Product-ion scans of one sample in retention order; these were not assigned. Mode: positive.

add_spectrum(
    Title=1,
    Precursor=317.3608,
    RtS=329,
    mz=[149.0593,105.0333,150.0633,281.2472,245.2258,263.2382,301.2096,181.1570,106.0358,133.1014,132.0865,191.0916,200.0099,315.1532,199.0635,259.1367,141.1615,180.0589,183.1373,193.1623,205.1628,207.0295,283.1538,139.1076,179.1743,208.0721,265.1788,299.2445],
    intensity=[100,27,13,12,8,7,7,7,6,5,5,5,5,5,4,4,4,4,4,4,4,4,4,4,4,4,4,4]
)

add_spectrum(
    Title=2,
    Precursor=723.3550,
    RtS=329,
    mz=[337.1048,338.1081,646.3173,129.0717,335.2153,339.1105,409.2023,645.3204,195.1113,708.4324,217.0837,145.0939,198.0969,238.1496,183.0942,225.1642,375.2050,640.2280,658.8998,680.3423,723.3532,323.1624,720.3408,117.0681,119.0859,174.0854,184.9687,210.1132],
    intensity=[100,36,12,11,10,9,9,7,7,7,7,6,6,6,6,6,6,6,6,6,6,6,6,5,5,5,5,5]
)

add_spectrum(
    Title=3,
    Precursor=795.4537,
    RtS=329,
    mz=[409.1978,410.2007,795.4512,429.7164,259.0631,407.0270,395.2843,416.2276,609.8259,694.4839,211.0393,229.1395,174.9495,209.1115,345.2061,475.3058,507.3082,793.4249,411.2006,413.2549,759.4147],
    intensity=[100,21,13,9,8,8,8,7,7,7,7,7,7,7,7,7,7,7,5,5,5]
)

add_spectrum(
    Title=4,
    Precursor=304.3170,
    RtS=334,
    mz=[212.2356,183.1068,113.0695,139.1124,161.0601,105.0299,120.9569,178.0716,184.1018,213.2401,197.1886],
    intensity=[100,65,48,48,46,44,44,44,42,42,40]
)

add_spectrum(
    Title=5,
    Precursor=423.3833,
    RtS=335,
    mz=[320.2951,321.2988,149.0626,252.9350,421.3299,383.1709,123.0453,147.1186,161.1308,379.6897,117.0725,258.2192,409.3128,128.9454,229.9402,319.2361,323.1270,385.2458,421.7585,209.0283,237.8798,398.1397,111.1141,132.9838,169.0751,173.9990,250.0896,339.1932],
    intensity=[100,31,12,11,10,10,9,9,9,8,8,8,8,8,8,8,8,8,8,7,7,7,7,7,7,7,7,7]
)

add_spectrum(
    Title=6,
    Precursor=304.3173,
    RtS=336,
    mz=[233.1538,212.2329,215.1024,282.1692,92.0585,114.0569,117.0919,158.0692,257.0928],
    intensity=[100,96,78,78,74,74,74,74,74]
)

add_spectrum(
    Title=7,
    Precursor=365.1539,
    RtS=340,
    mz=[363.1596,277.1576,237.0863,304.2239,221.1569,325.0597,243.1008,363.2546],
    intensity=[100,29,24,24,21,21,19,19]
)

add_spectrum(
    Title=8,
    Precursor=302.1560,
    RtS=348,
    mz=[163.0758,164.0762,105.0322,266.2229,283.2715,110.0793,113.0591,164.1482,237.2152,265.9343,154.1273,250.1811,284.9873,121.0993,173.1139,233.1206,259.8483,287.1529,249.1476],
    intensity=[100,15,10,6,6,6,6,6,6,6,5,5,5,5,5,5,5,5,5]
)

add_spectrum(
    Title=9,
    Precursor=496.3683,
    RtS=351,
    mz=[184.0732,124.9981,104.1075,478.3255,223.0979,487.8716,257.2555,97.1007,291.2063,98.9826,121.1014,133.1008,302.7659,217.0371,394.8580,481.2864,493.2844,126.0094,375.2170,439.2358,478.3932,163.0394,169.0984,227.1757,229.0675,309.2451,332.2322,337.1095],
    intensity=[100,93,91,79,45,37,36,34,34,33,33,33,33,31,31,31,31,30,30,30,30,28,28,28,28,28,28,28]
)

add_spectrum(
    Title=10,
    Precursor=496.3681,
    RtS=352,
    mz=[184.0742,104.1065,125.0006,353.1951,478.3210,209.1208,134.1050,177.1021,290.2605,313.2716,145.1012,158.0741,214.1325,325.1373,260.1590,267.1818,126.0027,128.0620,185.1122,417.1493,178.1142,282.0879,293.1944,307.1926,434.1519,199.0896],
    intensity=[100,44,43,42,38,27,25,25,25,23,22,22,22,22,21,21,19,19,19,19,19,19,18,18,18,16]
)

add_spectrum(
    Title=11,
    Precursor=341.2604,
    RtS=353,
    mz=[163.0758,138.0883,105.0315,164.0783,109.1052,191.1825,125.1338,163.2044,305.2444,325.8490,114.1355,133.1031,152.0672,183.1321,264.9979,323.2201,106.0365,113.0992,139.0922,300.3147,309.1996,339.2191,339.0991,307.2257],
    intensity=[100,97,57,31,21,20,19,17,17,17,17,16,16,16,16,16,15,15,15,15,15,15,14,13]
)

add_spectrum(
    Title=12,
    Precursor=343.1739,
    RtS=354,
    mz=[163.0752,105.0337,341.2417,164.0781,138.0913,341.3516,320.8581,106.0416,123.1203,141.1081,143.0870,235.1038,293.2523,309.2939,93.0704,95.0855,133.0847,197.0268,291.1927,311.1814],
    intensity=[100,38,16,14,9,5,5,4,4,4,4,4,4,4,3,3,3,3,3,3]
)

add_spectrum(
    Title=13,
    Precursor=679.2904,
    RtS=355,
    mz=[337.1047,365.1347,338.1082,366.1378,335.1876,677.3355,488.9436,117.0682,338.1469,111.0806,155.1260,267.1707,336.1610,471.2363,485.2140,519.2992,161.1309,263.0821,341.2355,411.2782,435.2572,509.2137,677.4008,99.0538,153.0923,255.0630,265.2568,358.1960],
    intensity=[100,73,27,19,10,8,8,7,7,7,6,6,6,6,6,6,6,6,6,6,6,6,6,6,6,6,6,6]
)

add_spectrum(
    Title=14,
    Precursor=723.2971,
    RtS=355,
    mz=[381.1106,385.2646,382.1150,365.1357,383.1062,386.2638,238.1345,196.0931,380.2518,123.0807,190.9956,512.7326,601.3576,635.3233,171.1080,213.1242,226.0115,241.0117,298.1274,367.1389,374.0356,540.2844,247.0899,251.1567,378.0529,381.2643,405.2925,419.2065],
    intensity=[100,45,27,17,14,10,9,8,8,7,7,7,7,7,7,7,7,7,7,7,7,7,6,6,6,6,6,6]
)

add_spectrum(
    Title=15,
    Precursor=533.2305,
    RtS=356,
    mz=[362.1279,105.0318,503.1356,163.0754,197.0129,364.1266,296.0576,301.0455,267.1415,504.1397,133.0985,327.1961,360.1742,363.1277,362.1768,383.1416,524.8412,157.0933,361.9725,433.2603,531.3621,531.4068,136.0831,225.1127,227.0169,268.8404,524.2493,175.1522],
    intensity=[100,31,29,18,17,16,10,10,10,10,9,9,9,9,8,8,8,8,8,8,8,8,8,8,8,8,8,7]
)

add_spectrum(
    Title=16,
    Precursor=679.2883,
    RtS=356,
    mz=[337.1035,365.1380,338.1084,366.1398,136.0854,291.1623,309.1157,340.1095,356.6701,677.4144,183.0676,671.4633,127.0748,147.0789,189.1346,192.0853,280.9672,676.3923,181.0984,336.2158,535.7606,160.9997,194.1048,213.0401,277.2107,466.1446,507.2507,160.9720],
    intensity=[100,63,14,14,5,5,5,5,5,5,5,5,4,4,4,4,4,4,4,4,4,4,4,4,4,4,4,4]
)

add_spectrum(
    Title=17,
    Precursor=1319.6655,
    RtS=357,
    mz=[155.0705,217.1041,765.4819,1315.6166,549.1239,564.2610,1316.6381,184.1263,604.3110,1297.6005,345.1512,447.3649,156.0709,371.1689,861.4523,917.0087,365.1438,1317.6394,433.2135,1298.6187,1314.6060],
    intensity=[100,95,68,68,63,63,63,60,60,58,55,53,50,50,50,50,47,47,45,35,33]
)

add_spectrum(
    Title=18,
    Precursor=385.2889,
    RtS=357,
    mz=[196.0960,138.0895,305.2653,345.1918,251.1599,271.0421,111.0438,232.1046,342.3534,174.9918,249.1443,333.2839,343.2442,360.1592,374.7820,383.2993,212.1733,315.0549,319.9009,356.0733,365.2589,367.2014,197.0919],
    intensity=[100,36,11,10,9,9,9,9,9,9,9,9,9,9,9,9,8,8,8,8,8,8,8]
)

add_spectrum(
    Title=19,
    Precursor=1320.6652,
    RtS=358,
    mz=[705.4150,261.1059,877.4445,113.0612,173.0851,235.1404,528.1305,699.2819,283.1308,568.1118,97.1007,390.1867,567.0508,690.4355,710.4509,771.3293,1273.5421,218.1153,434.2307,1316.5720,1316.6788,389.1978],
    intensity=[100,86,82,79,79,75,75,75,71,71,68,68,68,68,68,68,68,64,61,61,50,46]
)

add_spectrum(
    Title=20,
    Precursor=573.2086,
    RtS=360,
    mz=[227.1248,233.0779,261.1106,315.6726,542.3151,262.1285,563.3403,97.0635,233.1933,424.2448,92.0547,125.1027,481.1933,105.0280,383.2545,536.9807,99.0756,259.1627,434.7513,531.2556,537.0145,537.3309,243.1554,244.1485,317.1969,341.9341,365.2328,407.1197],
    intensity=[100,79,74,60,55,53,53,49,49,49,47,47,47,45,45,45,43,43,43,43,43,43,40,40,40,40,40,40]
)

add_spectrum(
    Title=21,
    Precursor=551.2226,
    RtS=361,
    mz=[149.0592,193.0853,105.0326,150.0637,194.0904,549.3323,341.1075,338.1194,221.1392,269.2023,549.2944,141.0632,183.1751,151.0377,427.3010,527.9886,519.3036,526.9932,121.0685,149.0311,251.1062,301.1696,386.1205,518.3753,545.4214,344.1139,385.1601,488.0339],
    intensity=[100,61,32,26,21,12,11,9,9,9,9,8,7,7,7,7,6,6,6,6,6,6,6,6,6,6,6,6]
)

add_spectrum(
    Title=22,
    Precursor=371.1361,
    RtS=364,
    mz=[105.0344,163.0752,164.0766,237.0054,210.9876,252.9971,369.1404,312.0590,235.0025,333.1896,369.1111,368.4315,295.0505,313.1275,168.9977,193.0011,255.0123,309.0992,204.9923,311.0563,133.0573,152.9841,212.9808,221.0093,315.0161,353.3012,369.2754,225.0114],
    intensity=[100,74,22,15,14,13,12,11,11,10,10,10,8,8,8,8,8,8,8,8,7,7,7,7,7,7,7,7]
)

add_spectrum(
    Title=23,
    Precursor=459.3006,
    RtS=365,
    mz=[191.1064,163.0752,323.1631,135.0802,309.2025,192.1084,173.0983,193.1120,235.1340,414.0764,147.0780,338.0494,310.0487,107.0486,105.0340,325.1674,328.0579,310.2044,317.0022,305.1541,324.1684,121.0620,316.0024,334.0157,149.9816,327.1170,209.0054,252.1155],
    intensity=[100,17,16,13,10,10,9,9,7,6,6,6,6,6,6,5,5,5,4,4,4,4,4,4,3,3,3,3]
)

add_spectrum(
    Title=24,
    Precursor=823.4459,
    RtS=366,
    mz=[481.2559,365.1346,482.2577,366.1379,483.2670,283.1809,305.2096,182.9868,482.3192,819.4777,131.0854,512.1880,820.4797,156.0733,189.1181,484.0367,646.7498,725.3769,528.2035,510.2775,735.3168,367.1564,821.3938,382.1215],
    intensity=[100,43,34,11,7,5,5,5,4,4,4,4,4,4,4,4,4,4,4,4,4,3,3,3]
)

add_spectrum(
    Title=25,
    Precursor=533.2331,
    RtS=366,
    mz=[362.1276,163.0752,105.0328,381.0970,363.1323,503.1360,399.1118,106.0356,365.1328,504.1479,191.1165,313.0943,521.1466,301.1098,365.0694,217.1923,195.0671,215.0165,382.0954,518.3489,164.0776,191.0780,263.0853,270.0152,282.0979,104.9994,133.0985,179.0007],
    intensity=[100,25,19,18,15,14,14,7,6,6,5,5,5,5,5,4,4,4,4,4,4,4,4,4,4,3,3,3]
)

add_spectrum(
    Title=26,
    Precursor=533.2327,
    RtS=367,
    mz=[362.1274,503.1358,399.1113,363.1295,105.0337,163.0758,504.1389,381.1001,521.1523,197.0162],
    intensity=[100,18,15,14,12,8,7,6,5,4]
)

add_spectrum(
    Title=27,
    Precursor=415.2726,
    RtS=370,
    mz=[191.1070,265.1807,135.0798,192.1101,173.0968,147.0779,266.1843,145.0677,132.0523,163.0749,159.0775,130.0775,285.2086,193.1116,135.0414,329.2121,158.0726,259.0666,308.0155,101.9377,107.0519,128.9928,131.0490,165.0561,233.0961,397.2292,105.0687,118.0728],
    intensity=[100,65,20,20,19,18,17,16,14,14,13,12,11,11,10,10,9,9,9,8,8,8,8,8,8,8,8,8]
)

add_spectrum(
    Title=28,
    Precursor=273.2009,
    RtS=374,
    mz=[255.1768,197.1335,225.1275,129.0679,212.1560,195.0839,168.0954,256.1725,198.0944,254.1622,209.0917,158.9645,182.1048,244.2605,118.0707,142.0757,166.0795,182.1327,196.0709,226.1266,133.1031,209.1147,210.1028,212.1125,235.0947,183.1102,240.1530],
    intensity=[100,94,62,38,38,28,25,25,23,23,21,20,20,19,18,18,18,18,18,18,17,17,17,17,17,16,13]
)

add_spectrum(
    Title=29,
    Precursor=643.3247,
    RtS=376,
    mz=[365.1354,366.1416,147.1150,440.7744,206.0068,97.1026,368.2290,255.2376,451.3228,144.0899,223.1363,364.2948,434.9004,443.2740,177.1073,191.1357,205.0918,205.1203,233.0899,487.2348,185.1230,248.0877,267.1901,339.0431,401.2360,419.2634,562.3496,107.0815],
    intensity=[100,30,14,12,11,10,10,9,9,9,9,9,9,9,8,8,8,8,8,8,8,8,8,8,8,8,8,8]
)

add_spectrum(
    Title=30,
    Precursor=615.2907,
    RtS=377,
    mz=[337.1041,338.1077,301.1373,173.1034,423.2277,597.4008,297.0643,437.2027,187.1467,228.1208,235.0612,466.2263,182.0925,175.0997,339.1570,111.0786,382.1990,420.2740,149.1332,159.0832,271.1633,110.1064,177.1128,235.2137,243.2207,257.1472,339.1036,341.2068],
    intensity=[100,24,17,9,8,8,8,8,7,7,7,7,7,6,6,6,6,6,6,6,6,6,6,6,6,6,6,6]
)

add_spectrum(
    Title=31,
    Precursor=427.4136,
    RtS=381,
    mz=[324.3248,325.3262,150.9818,300.1495,326.3280,367.2496,203.1831,210.9270,254.0640,155.0988,209.9378,240.1423,363.2524,425.2899,96.0886,211.9302,387.1764],
    intensity=[100,36,9,9,9,8,8,8,8,7,7,7,7,7,7,7,7]
)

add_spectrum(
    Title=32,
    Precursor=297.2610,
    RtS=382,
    mz=[183.1380,251.2353,279.2312,169.1579,257.2475,184.1406,141.1282,280.2344,170.1627,261.2210,95.0836,276.2631,157.1631,134.0567,287.1662,123.1119,182.9815,257.0610,183.1671,109.1001,121.1018,127.0695,137.0566,152.1512,153.0751,167.1419,199.0273,233.2206],
    intensity=[100,67,36,35,30,26,20,18,17,12,10,10,10,9,9,9,8,8,8,8,8,8,8,8,8,8,8,8]
)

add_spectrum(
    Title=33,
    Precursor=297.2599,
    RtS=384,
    mz=[183.1377,251.2363,169.1580,184.1417,279.2306,252.2395,257.2467,141.1272,261.2208,280.2342,275.2568,121.0996,161.0963,95.0848,151.1491,243.2097,135.0456,233.2252,142.1307,234.2298,170.1593,123.1188,159.1253,161.1310,163.1131,107.0882,181.1579],
    intensity=[100,58,34,20,15,14,14,11,7,5,5,4,4,4,4,4,4,4,4,3,3,3,3,3,3,3,3]
)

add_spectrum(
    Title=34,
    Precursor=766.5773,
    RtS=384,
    mz=[749.4992,385.2946,205.1233,658.0540,452.3366,91.0579,102.0402,583.3292,763.4318,247.2025,255.1552,273.2224,165.0920,183.1107,620.8395,763.4897,121.0620,133.0873,396.9944,466.2411,560.3199,717.2184,339.1489,750.5207,751.5302],
    intensity=[100,81,77,77,74,71,71,71,71,68,68,68,64,64,64,64,61,61,61,61,61,61,48,45,42]
)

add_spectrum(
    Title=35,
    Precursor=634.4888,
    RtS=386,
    mz=[337.1042,617.4246,339.1541,133.0850,319.2215,121.0663,618.4279,291.2311,317.2445,546.8617,632.9450,179.1079,337.2225,338.1080,236.1383,131.0672,370.1965,493.3015,285.1515,353.1155,129.0696,449.3348,105.0687,137.0938,175.0954,340.1559,357.2215,397.2912],
    intensity=[100,100,87,59,53,42,42,35,32,31,26,25,25,25,24,23,23,23,22,22,21,21,20,20,20,20,20,20]
)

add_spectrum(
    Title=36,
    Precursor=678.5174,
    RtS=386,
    mz=[365.1369,661.4473,337.0990,133.0844,221.1373,379.1531,350.1812,367.1609,247.2089,125.0982,142.0756,189.1345,145.1012,495.2281,121.0979,598.8005,121.0641,173.1294,248.9716,309.1820,324.2107,457.2162,663.4604,139.0374,147.0813,152.0387,175.0943,177.1152],
    intensity=[100,54,40,36,29,27,26,24,22,21,21,19,18,18,18,18,17,17,17,17,17,17,17,16,16,16,16,16]
)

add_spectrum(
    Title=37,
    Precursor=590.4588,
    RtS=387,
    mz=[573.3985,574.4062,133.0855,447.2554,105.0707,555.3655,575.3951,177.1118,279.1603,425.2157,131.0854,117.0704,353.2221,472.3114,309.0946,360.2005,494.7946,102.0702,149.0939,165.0944,193.1585,209.0513,218.1690,461.8831,481.2672,104.0623,231.2179,254.1461],
    intensity=[100,45,40,27,22,19,16,15,14,14,13,13,12,12,11,11,11,11,11,11,11,11,11,11,11,10,10,10]
)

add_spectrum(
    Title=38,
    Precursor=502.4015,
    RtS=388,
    mz=[485.3481,359.2108,291.2372,486.3499,177.1108,121.0651,315.1877,133.0862,407.3353,165.0880,286.1934,467.3173,123.0900,292.2472,425.3504,93.0647,115.0592,209.1205,239.1696,243.1276,308.1483,334.2211,441.3343,105.0667,117.0898,118.0750,209.0802,253.1426],
    intensity=[100,26,25,24,21,18,17,14,13,12,10,9,8,8,8,7,7,7,7,7,7,7,7,7,7,7,7,7]
)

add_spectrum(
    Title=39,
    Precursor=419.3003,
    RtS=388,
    mz=[163.0745,164.0810,105.0329,417.1861,124.0841,163.1004,171.1143,107.0878,372.0198,113.0887,252.0808,319.1973,251.1568,352.1675,140.9854,249.1538,393.2321],
    intensity=[100,30,27,24,18,18,18,17,17,15,15,15,15,15,14,14,14]
)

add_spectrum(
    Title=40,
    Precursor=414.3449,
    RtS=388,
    mz=[271.1531,397.2971,209.1160,272.1577,133.0843,351.1497,121.0647,165.0897,177.1140,105.0329,197.1916,253.1457,127.1474,371.1996,396.2896,91.0560,131.0855,140.0262,182.9842,243.2113,398.3003,163.0767,210.1141,215.1433,296.2288,395.3719,291.2388],
    intensity=[100,41,28,17,15,10,9,9,9,8,7,6,6,6,6,6,6,6,6,6,6,5,5,5,5,5,4]
)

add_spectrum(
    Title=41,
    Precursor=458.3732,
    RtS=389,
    mz=[315.1822,441.3220,316.1794,442.3220,165.0893,369.1580,291.2262,133.0866,210.1164,121.0627,209.1211,271.1436,247.2098,317.1840,408.4929,207.1385,123.1116,227.1266,271.2123,335.2559,370.1852,413.3478,456.3647,131.0855,191.1084,163.0749,177.1091,283.1710],
    intensity=[100,66,35,23,14,11,11,10,8,7,7,6,6,6,6,6,6,6,6,6,6,6,5,5,5,5,5,5]
)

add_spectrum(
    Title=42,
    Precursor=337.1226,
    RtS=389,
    mz=[335.1230,149.1293,324.1895,142.1231,105.0321,317.2112,318.8138,321.2002],
    intensity=[100,87,84,68,65,65,61,61]
)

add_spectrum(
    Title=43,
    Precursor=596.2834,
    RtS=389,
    mz=[163.0757,105.0341,149.0594,341.1035,221.1166,193.0848,369.1355,164.0753,370.1214,150.0620,106.0364,227.1398,342.1022,399.1482,265.1673,309.2027,121.0314,149.0182,341.2140,371.2417,564.8374,151.0618,175.0260,195.1394,234.0746,267.1448,343.1064,519.1000],
    intensity=[100,56,52,35,27,24,18,14,14,12,12,12,11,11,9,9,8,8,8,8,8,8,8,8,8,8,8,8]
)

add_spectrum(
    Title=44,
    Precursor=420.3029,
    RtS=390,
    mz=[407.3445,163.0756,133.0871,259.1723,157.0211,372.1808,296.1432,396.7369,366.3052,112.0508,112.0887,180.9807,220.9383,241.1816,418.2742],
    intensity=[100,90,86,83,79,79,76,76,72,69,66,66,66,66,66]
)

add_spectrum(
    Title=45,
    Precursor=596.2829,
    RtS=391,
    mz=[163.0747,149.0592,341.1016,221.1180,105.0337,342.1071,193.0862,369.1344,164.0783,400.1505,150.0644,399.1403,593.3174,555.8204,222.1220,91.0560,177.1124,430.2735,134.0844,293.2524,106.0410,375.7449,431.3589,184.2207,194.0896,228.0426,271.2585,337.1278],
    intensity=[100,43,41,36,32,25,22,20,16,11,10,10,7,7,6,6,6,5,5,5,5,5,5,5,5,5,5,5]
)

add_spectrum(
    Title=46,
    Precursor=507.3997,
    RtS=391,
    mz=[429.3185,498.8566,430.3229,424.3620,505.8594,467.7914,501.3331,499.8315,505.3609,425.3661,133.0864,406.2458,505.3253,303.2262,353.2129,447.7982,301.2285,407.3344,221.1373,371.1651,499.3653,322.1772,505.0277,127.1076,135.1223,227.1319,179.1216,295.7020],
    intensity=[100,29,21,17,15,14,13,13,11,11,10,10,10,8,8,8,8,8,8,8,8,7,7,7,7,7,7,7]
)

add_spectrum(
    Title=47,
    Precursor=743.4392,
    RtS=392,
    mz=[483.3689,484.3699,485.3695,125.0967,523.3531,729.5237,171.1028,133.0848,730.5352,97.0948,234.1507,460.2228,107.0857,109.1011,135.0807,214.0133,265.1626,294.8684,163.1435,249.1788,279.1705,291.2098,353.2166,95.0836,372.1962,662.8259,667.4304,166.0000],
    intensity=[100,42,16,10,7,6,6,6,6,6,6,6,6,5,5,5,5,5,5,5,5,5,5,5,5,5,5,5]
)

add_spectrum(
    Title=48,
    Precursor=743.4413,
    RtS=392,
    mz=[483.3658,484.3676,221.1422,427.1542,266.1545,729.4736,304.2379,369.2332,501.5887,731.4725,439.8693,131.0877,716.3718,239.2433,438.7567,497.3675,533.2968,549.1284,730.5538,740.4655,283.2612,308.1935,655.4399,175.0707,219.1187,250.8732,461.8790,485.1746],
    intensity=[100,25,11,9,8,8,8,8,8,8,7,7,7,6,6,6,6,6,6,6,6,6,6,6,6,6,6,6]
)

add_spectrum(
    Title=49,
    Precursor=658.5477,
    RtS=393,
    mz=[641.4767,642.4841,648.9058,131.0712,575.2676,109.1011,459.3745,309.1930,105.0708,221.1356,274.1837,298.1584,451.3242,556.2988,209.1475,265.1632,271.2636,272.2612,487.7752,626.3952,113.1374,116.0787,124.0775,143.1013,442.2077,107.0921,133.0884,160.1055],
    intensity=[100,58,33,32,25,23,22,20,19,19,19,19,19,19,18,18,18,18,18,18,17,17,17,17,17,17,17,17]
)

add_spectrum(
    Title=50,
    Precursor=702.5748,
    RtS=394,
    mz=[685.5063,221.1375,365.1375,686.5093,117.0898,295.2305,147.1055,473.3018,149.0579,183.9564,257.0674,260.1559,283.1877,386.1794,397.2520,213.0517,656.4230,133.0802,207.1385,315.2950,633.2958,655.0585,700.5262],
    intensity=[100,77,67,42,41,41,39,38,36,36,34,33,33,33,33,31,31,30,30,30,30,30,28]
)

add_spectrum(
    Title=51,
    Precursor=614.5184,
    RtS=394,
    mz=[597.4565,177.1105,598.4604,415.2560,133.0884,596.4438,142.9349,221.1386,173.1505,199.1271,421.3466,213.8680,365.1342,124.0819,577.2851,309.2011,581.3382,611.8810,380.2365,493.3235,117.0855,113.1268,181.1654,499.3586,582.3662,590.9988,345.2030,459.8519],
    intensity=[100,34,22,18,15,14,13,12,11,11,11,10,10,10,10,10,10,10,9,9,9,8,8,8,8,8,8,8]
)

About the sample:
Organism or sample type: Homo sapiens
Mass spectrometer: maXis
Preparation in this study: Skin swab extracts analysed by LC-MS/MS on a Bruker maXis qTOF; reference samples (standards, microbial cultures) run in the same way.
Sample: material: skin swab
Study: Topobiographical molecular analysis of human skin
